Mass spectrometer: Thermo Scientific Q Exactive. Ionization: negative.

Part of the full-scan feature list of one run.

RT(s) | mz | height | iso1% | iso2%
150 | 431.264 | 4.8e5 | - | -
151 | 257.212 | 1.7e6 | - | -
151 | 179.038 | 8.9e5 | - | -
151 | 431.339 | 8.7e5 | - | -
151 | 461.204 | 8.6e5 | - | -
151 | 339.109 | 8.5e5 | - | -
151 | 497.239 | 8.1e5 | - | -
151 | 99.006 | 6.4e5 | - | -
151 | 527.359 | 6.1e5 | - | -
151 | 365.117 | 5.7e5 | - | -
151 | 515.432 | 5.4e5 | - | -
151 | 483.259 | 5.1e5 | - | -
151 | 427.271 | 1.7e6 | - | -
151 | 723.596 | 1.7e6 | 41 | -
151 | 405.178 | 1.3e6 | - | -
151 | 497.277 | 1.2e6 | - | -
151 | 770.506 | 1.1e6 | - | -
151 | 455.302 | 1.0e6 | - | -
151 | 323.186 | 9.2e5 | - | -
151 | 453.249 | 8.7e5 | - | -
151 | 341.125 | 1.6e6 | - | -
151 | 399.275 | 1.6e6 | - | -
151 | 383.316 | 1.5e6 | - | -
151 | 413.254 | 1.5e6 | - | -
151 | 415.307 | 1.4e6 | - | -
151 | 397.260 | 1.3e6 | - | -
151 | 441.323 | 1.2e6 | - | -
151 | 189.004 | 1.2e6 | - | -
151 | 469.280 | 1.1e6 | - | -
151 | 425.254 | 1.0e6 | - | -
151 | 335.223 | 9.7e5 | - | -
151 | 337.166 | 8.2e5 | - | -
151 | 527.286 | 7.8e5 | - | -
151 | 535.276 | 6.4e5 | - | -
151 | 499.219 | 6.3e5 | - | -
151 | 481.317 | 5.3e5 | - | -
152 | 696.568 | 1.6e6 | - | -
152 | 503.286 | 9.1e5 | - | -
152 | 192.049 | 9.1e5 | - | -
152 | 411.166 | 8.8e5 | - | -
152 | 515.250 | 8.4e5 | - | -
152 | 387.275 | 8.2e5 | - | -
152 | 519.281 | 8.2e5 | - | -
152 | 337.129 | 7.9e5 | - | -
152 | 421.225 | 7.7e5 | - | -
152 | 501.307 | 7.4e5 | - | -
152 | 511.255 | 7.3e5 | - | -
152 | 429.338 | 6.5e5 | - | -
152 | 369.228 | 1.3e6 | - | -
152 | 487.401 | 1.1e6 | - | -
152 | 455.266 | 9.4e5 | - | -
152 | 485.348 | 5.3e5 | - | -
152 | 215.056 | 1.4e6 | - | -
152 | 115.921 | 8.8e5 | - | -
152 | 136.991 | 8.1e5 | - | -
152 | 351.145 | 7.4e5 | - | -
152 | 267.160 | 6.5e5 | - | -
152 | 533.260 | 5.1e5 | - | -
153 | 499.293 | 1.6e6 | - | -
153 | 457.282 | 1.6e6 | - | -
153 | 614.545 | 1.4e6 | - | -
153 | 411.240 | 1.3e6 | - | -
153 | 642.577 | 1.2e6 | - | -
153 | 427.306 | 1.1e6 | - | -
153 | 411.312 | 1.1e6 | - | -
153 | 499.327 | 1.1e6 | - | -
153 | 425.219 | 1.0e6 | - | -
153 | 353.197 | 1.0e6 | - | -
153 | 669.164 | 9.9e5 | - | -
153 | 441.176 | 9.8e5 | - | -
153 | 471.297 | 9.7e5 | - | -
153 | 485.312 | 9.3e5 | - | -
153 | 353.125 | 9.0e5 | - | -
153 | 117.019 | 8.2e5 | - | -
153 | 694.568 | 8.0e5 | - | -
153 | 515.322 | 6.8e5 | - | -
153 | 161.009 | 6.7e5 | - | -
153 | 439.343 | 5.5e5 | - | -
153 | 441.249 | 1.6e6 | - | -
153 | 383.208 | 1.6e6 | - | -
153 | 412.197 | 1.6e6 | - | -
153 | 401.292 | 1.5e6 | - | -
153 | 498.290 | 1.5e6 | - | -
153 | 311.186 | 1.5e6 | - | -
153 | 585.510 | 1.4e6 | 44 | -
153 | 485.204 | 1.1e6 | - | -
153 | 666.537 | 1.0e6 | - | -
153 | 372.275 | 9.9e5 | - | -
153 | 513.307 | 9.7e5 | - | -
153 | 345.119 | 9.3e5 | - | -
153 | 411.275 | 8.9e5 | - | -
153 | 497.312 | 8.4e5 | - | -
153 | 100.737 | 7.7e5 | - | -
153 | 557.443 | 7.0e5 | - | -
153 | 369.120 | 6.4e5 | - | -
153 | 311.114 | 1.6e6 | - | -
153 | 429.285 | 1.6e6 | - | -
153 | 416.993 | 1.5e6 | - | -
153 | 241.057 | 1.5e6 | - | -
153 | 397.222 | 1.4e6 | - | -
